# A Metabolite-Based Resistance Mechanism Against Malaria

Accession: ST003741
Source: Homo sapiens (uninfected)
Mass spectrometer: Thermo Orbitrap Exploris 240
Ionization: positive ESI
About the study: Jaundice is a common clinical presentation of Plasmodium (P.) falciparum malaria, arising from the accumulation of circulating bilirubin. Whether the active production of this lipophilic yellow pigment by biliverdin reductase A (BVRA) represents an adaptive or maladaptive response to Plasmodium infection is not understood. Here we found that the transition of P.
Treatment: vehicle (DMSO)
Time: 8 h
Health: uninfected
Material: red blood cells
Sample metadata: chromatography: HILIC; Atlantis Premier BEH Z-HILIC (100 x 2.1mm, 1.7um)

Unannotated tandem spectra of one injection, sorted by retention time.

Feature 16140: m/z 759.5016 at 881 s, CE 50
* 760.0009 -> 999,
* 1506.1777 -> 889

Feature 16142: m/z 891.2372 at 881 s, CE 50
* 767.4419 -> 999,
* 654.3591 -> 939,
* 553.3085 -> 662,
* 772.4214 -> 519,
* 655.3596 -> 450,
* 768.4421 -> 424,
* 813.4370 -> 393,
* 467.1876 -> 387,
* 524.2398 -> 372,
* 884.4869 -> 371,
* 554.3096 -> 364,
* 400.1635 -> 359,
* 854.4774 -> 350,
* 417.2195 -> 320,
* 749.4321 -> 303,
* 582.2917 -> 274,
* 656.3687 -> 261,
* 773.4351 -> 259,
* 557.8082 -> 255,
* 706.4188 -> 236,
* 634.3220 -> 233,
* 637.3258 -> 226

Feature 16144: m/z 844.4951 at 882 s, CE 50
* 654.3523 -> 999

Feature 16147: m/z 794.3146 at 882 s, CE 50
* 84.0808 -> 999,
* 124.9763 -> 823,
* 110.0717 -> 802,
* 387.8958 -> 781,
* 89.1110 -> 779

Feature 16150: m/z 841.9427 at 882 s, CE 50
* 767.4470 -> 999,
* 654.3639 -> 973,
* 553.3103 -> 916,
* 655.3608 -> 762,
* 838.0698 -> 656,
* 820.4747 -> 628,
* 467.1928 -> 529,
* 795.4180 -> 528,
* 792.4264 -> 468,
* 768.4436 -> 468,
* 637.3391 -> 463,
* 749.4420 -> 455,
* 446.2130 -> 430,
* 774.4357 -> 388,
* 772.9327 -> 388,
* 536.2928 -> 374,
* 546.2548 -> 342

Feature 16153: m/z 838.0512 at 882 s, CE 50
* 532.2620 -> 999,
* 756.2947 -> 935,
* 610.0140 -> 895,
* 592.0921 -> 889,
* 550.1786 -> 868,
* 431.5786 -> 860,
* 474.6331 -> 858,
* 521.2241 -> 824,
* 443.6692 -> 819,
* 651.6778 -> 817,
* 581.6802 -> 797,
* 691.7014 -> 788,
* 418.4962 -> 765,
* 742.2854 -> 760,
* 793.3461 -> 723

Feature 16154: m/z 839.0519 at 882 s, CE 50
* 110.0715 -> 999,
* 120.0809 -> 626,
* 102.0887 -> 309,
* 182.2629 -> 282,
* 95.1711 -> 280,
* 158.2558 -> 275

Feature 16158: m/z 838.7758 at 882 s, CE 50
* 110.0712 -> 999,
* 120.0813 -> 541,
* 543.7156 -> 384,
* 761.3702 -> 381,
* 248.8701 -> 346,
* 540.3859 -> 337,
* 422.2114 -> 330,
* 271.0157 -> 317,
* 227.7996 -> 308,
* 172.9127 -> 308

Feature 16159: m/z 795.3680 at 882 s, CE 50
* 651.4963 -> 999,
* 672.7700 -> 930

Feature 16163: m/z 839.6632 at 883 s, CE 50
* 110.0713 -> 999,
* 120.0804 -> 381,
* 129.1021 -> 358,
* 141.1020 -> 310,
* 149.0649 -> 286

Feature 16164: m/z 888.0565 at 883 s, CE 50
* 110.0718 -> 999,
* 129.1025 -> 556,
* 379.1531 -> 468,
* 822.6208 -> 464,
* 120.0813 -> 446,
* 205.7613 -> 442,
* 308.3047 -> 427

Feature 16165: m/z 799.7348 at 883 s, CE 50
* 654.3529 -> 999
